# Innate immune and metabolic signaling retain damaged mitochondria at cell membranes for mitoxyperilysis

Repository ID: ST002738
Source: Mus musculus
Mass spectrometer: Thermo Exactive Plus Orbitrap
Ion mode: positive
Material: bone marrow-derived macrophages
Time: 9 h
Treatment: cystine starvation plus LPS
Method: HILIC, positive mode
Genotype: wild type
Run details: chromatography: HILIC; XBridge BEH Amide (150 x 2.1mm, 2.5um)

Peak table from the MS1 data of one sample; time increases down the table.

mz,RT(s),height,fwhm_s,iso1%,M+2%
307.0823,1171,2.7e6,9,23,-
305.9481,1171,7.0e5,39,-,-
669.0771,1171,6.9e5,12,16,33
327.9300,1171,6.1e5,41,-,-
691.0580,1171,5.3e5,16,-,-
200.0403,1171,4.9e5,78,-,-
713.0399,1171,4.0e5,12,-,-
290.0836,1171,3.8e5,12,-,-
735.0220,1171,3.6e5,9,-,-
348.9902,1171,3.1e5,37,-,-
513.9182,1171,2.9e5,37,-,-
693.0531,1171,2.7e5,12,-,-
181.9951,1171,2.1e5,30,-,-
715.0354,1171,2.1e5,9,-,-
192.0392,1171,1.9e5,28,-,-
124.9374,1174,2.4e6,51,-,-
251.0317,1174,4.2e5,94,-,-
156.0418,1174,3.1e5,91,-,-
312.0655,1174,2.5e5,14,-,-
409.9330,1174,2.3e5,34,-,-
283.1366,1174,1.8e5,9,-,-
349.9118,1176,3.0e5,32,-,-
261.1553,1176,3.0e5,11,-,-
470.1202,1176,2.5e5,9,-,-
370.0512,1176,2.5e5,67,-,-
870.7841,1176,2.0e5,9,-,-
388.8728,1176,2.0e5,39,-,-
128.9533,1178,2.2e6,69,-,-
262.1504,1178,2.1e6,16,11,-
284.1321,1178,8.4e5,16,-,-
306.1139,1178,4.1e5,16,-,-
104.9642,1178,3.4e5,32,-,-
388.1167,1178,3.3e5,14,-,-
327.0083,1178,3.0e5,39,-,-
105.0208,1178,3.0e5,28,-,-
269.1152,1178,2.9e5,28,-,-
268.8833,1178,2.6e5,37,-,-
881.7745,1178,2.3e5,9,-,-
248.8810,1178,2.2e5,55,-,-
392.0331,1178,2.0e5,43,-,-
226.9874,1181,8.7e5,71,-,-
749.2784,1183,1.7e6,11,25,-
793.2426,1183,4.0e5,11,-,-
610.1931,1183,3.9e5,19,28,-
250.8818,1183,2.3e5,48,-,-
262.9061,1183,2.3e5,58,-,-
875.2448,1183,2.3e5,9,-,-
244.8831,1183,2.0e5,25,-,-
528.1915,1183,1.9e5,14,-,-
120.9660,1185,2.2e6,58,-,-
276.1657,1185,1.7e6,14,10,-
427.0940,1185,1.3e6,16,-,-
449.0761,1185,1.2e6,14,15,-
471.0579,1185,6.4e5,14,-,-
298.1476,1185,5.4e5,14,-,-
504.9961,1185,4.3e5,21,-,-
493.0400,1185,4.3e5,12,-,-
402.1323,1185,4.2e5,14,-,-
107.9666,1185,1.8e5,48,-,-
320.1294,1187,3.7e5,14,-,-
526.9781,1187,2.0e5,16,-,-
485.0096,1187,1.9e5,26,-,-
303.1766,1190,5.7e5,14,-,-
483.0139,1190,4.5e5,16,-,-
436.1915,1190,4.2e5,7,-,-
808.3885,1190,2.8e5,12,86,-
524.1171,1190,1.9e5,14,-,-
283.9665,1190,1.8e5,35,-,-
256.1261,1192,2.0e6,16,11,-
246.1555,1192,1.4e6,14,13,-
278.1078,1192,9.2e5,16,-,-
360.1107,1192,7.3e5,16,-,-
442.1138,1192,3.6e5,14,-,-
290.1191,1192,3.3e5,14,-,-
325.1583,1192,2.5e5,12,-,-
458.1736,1192,2.5e5,14,-,-
606.1200,1192,2.1e5,12,-,-
295.9940,1192,1.9e5,63,-,-
305.0265,1192,1.9e5,56,-,-
304.1606,1194,1.4e6,14,-,-
326.1424,1194,3.7e5,12,-,-
268.1374,1194,2.9e5,14,-,-
348.1244,1194,1.8e5,9,-,-
392.0422,1197,2.0e6,19,11,-
474.0455,1197,1.6e6,19,13,-
556.0480,1197,9.3e5,16,14,-
638.0505,1197,5.8e5,16,20,-
124.0868,1197,3.8e5,12,-,-
720.0534,1197,2.8e5,14,-,-
608.1641,1197,2.1e5,12,-,-
347.9949,1197,2.1e5,26,-,-
168.9635,1199,1.6e6,23,-,-
504.1793,1199,1.6e6,14,19,-
482.1972,1199,1.6e6,16,21,-
526.1614,1199,4.8e5,16,29,-
293.9986,1199,4.4e5,60,-,-
326.0131,1199,4.0e5,26,-,-
297.1524,1204,2.3e6,12,14,-
401.1372,1204,1.9e6,9,-,-
483.1406,1204,7.4e5,9,-,-
